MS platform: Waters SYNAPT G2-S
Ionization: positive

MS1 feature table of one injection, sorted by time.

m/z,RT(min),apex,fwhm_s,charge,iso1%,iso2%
360.081,8.92,2.7e2,25,-,-,-
276.105,8.92,2.3e2,9,-,-,-
304.057,8.94,4.1e2,31,1,31,-
332.185,8.94,2.5e2,17,-,-,-
528.504,8.94,2.4e2,9,-,-,-
779.143,8.94,2.3e2,25,-,-,-
430.156,8.95,5.9e2,16,-,-,-
471.174,8.97,5.1e2,23,-,-,-
316.079,8.97,3.5e2,7,-,-,-
488.501,8.97,2.8e2,25,-,-,-
126.053,8.97,2.7e2,15,-,-,-
330.092,8.97,2.5e2,16,-,-,-
501.188,8.97,2.4e2,12,-,-,-
324.177,8.97,2.3e2,9,-,-,-
226.177,8.99,5.8e2,12,-,-,-
473.126,8.99,4.3e2,24,-,-,-
376.094,8.99,4.2e2,4,-,-,-
537.157,8.99,4.1e2,25,-,-,-
659.221,8.99,3.8e2,28,-,-,-
305.041,8.99,3.8e2,31,-,-,-
209.151,8.99,3.7e2,10,-,-,-
350.105,8.99,3.3e2,14,-,-,-
229.047,8.99,2.6e2,49,-,-,-
127.073,9.00,3.5e2,10,-,-,-
196.865,9.00,3.4e2,7,-,-,-
334.132,9.00,3.0e2,7,-,-,-
227.106,9.00,3.0e2,10,-,-,-
402.118,9.00,2.8e2,10,-,-,-
429.084,9.00,2.5e2,15,-,-,-
338.158,9.00,2.4e2,13,-,-,-
254.099,9.02,5.2e2,12,-,-,-
408.174,9.02,4.9e2,9,-,-,-
230.093,9.02,4.8e2,4,-,-,-
346.124,9.02,4.5e2,5,-,-,-
189.085,9.02,3.5e2,5,-,-,-
536.163,9.02,3.4e2,5,-,-,-
415.148,9.02,3.4e2,11,-,-,-
199.105,9.02,3.1e2,7,-,-,-
296.291,9.02,3.0e2,6,-,-,-
138.053,9.02,2.9e2,5,-,-,-
417.163,9.02,2.7e2,5,-,-,-
240.229,9.04,5.9e2,10,-,-,-
337.137,9.04,5.8e2,6,-,-,-
310.128,9.04,5.3e2,12,1,33,-
186.102,9.04,5.3e2,6,-,-,-
208.095,9.04,5.2e2,4,-,-,-
155.068,9.04,4.6e2,7,-,-,-
312.151,9.04,4.5e2,5,-,-,-
180.100,9.04,3.9e2,9,-,-,-
414.163,9.04,3.8e2,7,-,-,-
346.128,9.04,3.3e2,10,-,-,-
253.143,9.04,3.3e2,39,-,-,-
345.150,9.04,3.2e2,5,-,-,-
166.084,9.04,3.0e2,8,-,-,-
168.066,9.04,3.0e2,9,-,-,-
277.121,9.04,2.5e2,5,-,-,-
173.078,9.04,2.5e2,7,-,-,-
363.154,9.04,2.3e2,8,-,-,-
418.239,9.04,2.2e2,23,-,-,-
190.105,9.06,5.5e2,4,-,-,-
691.588,9.06,4.7e2,7,-,-,-
724.325,9.06,3.5e2,35,-,-,-
688.198,9.06,3.3e2,6,-,-,-
285.332,9.06,3.2e2,9,-,-,-
373.136,9.06,3.0e2,22,-,-,-
253.114,9.06,2.9e2,5,-,-,-
516.533,9.06,2.7e2,27,-,-,-
130.048,9.06,2.6e2,5,-,-,-
163.073,9.06,2.4e2,12,-,-,-
793.661,9.06,2.4e2,8,-,-,-
283.123,9.06,2.4e2,8,-,-,-
331.057,9.07,5.6e2,5,-,-,-
377.093,9.07,4.5e2,12,-,-,-
122.080,9.07,4.2e2,14,-,-,-
738.617,9.07,3.7e2,9,-,-,-
318.073,9.07,3.6e2,17,-,-,-
278.099,9.07,2.8e2,21,-,-,-
387.092,9.07,2.4e2,9,-,-,-
228.087,9.07,2.4e2,21,-,-,-
556.434,9.07,2.3e2,7,-,-,-
573.185,9.09,5.8e2,5,-,-,-
287.086,9.09,2.8e2,4,-,-,-
729.282,9.11,4.3e2,16,-,-,-
801.232,9.11,2.3e2,15,-,-,-
552.255,9.12,2.4e2,25,-,-,-
346.306,9.14,2.8e2,47,-,-,-
229.047,9.14,2.6e2,19,-,-,-
430.155,9.17,5.1e2,17,-,-,-
557.210,9.17,4.5e2,16,-,-,-
170.126,9.17,4.3e2,7,-,-,-
517.165,9.17,2.6e2,13,-,-,-
701.307,9.17,2.6e2,10,-,-,-
512.407,9.17,2.5e2,16,-,-,-
472.448,9.17,2.4e2,14,-,-,-
644.486,9.17,2.3e2,7,-,-,-
659.215,9.19,3.1e2,9,-,-,-
360.124,9.19,3.1e2,8,-,-,-
660.220,9.19,2.3e2,7,-,-,-
386.118,9.20,5.8e2,16,-,-,-
487.154,9.20,5.4e2,9,-,-,-
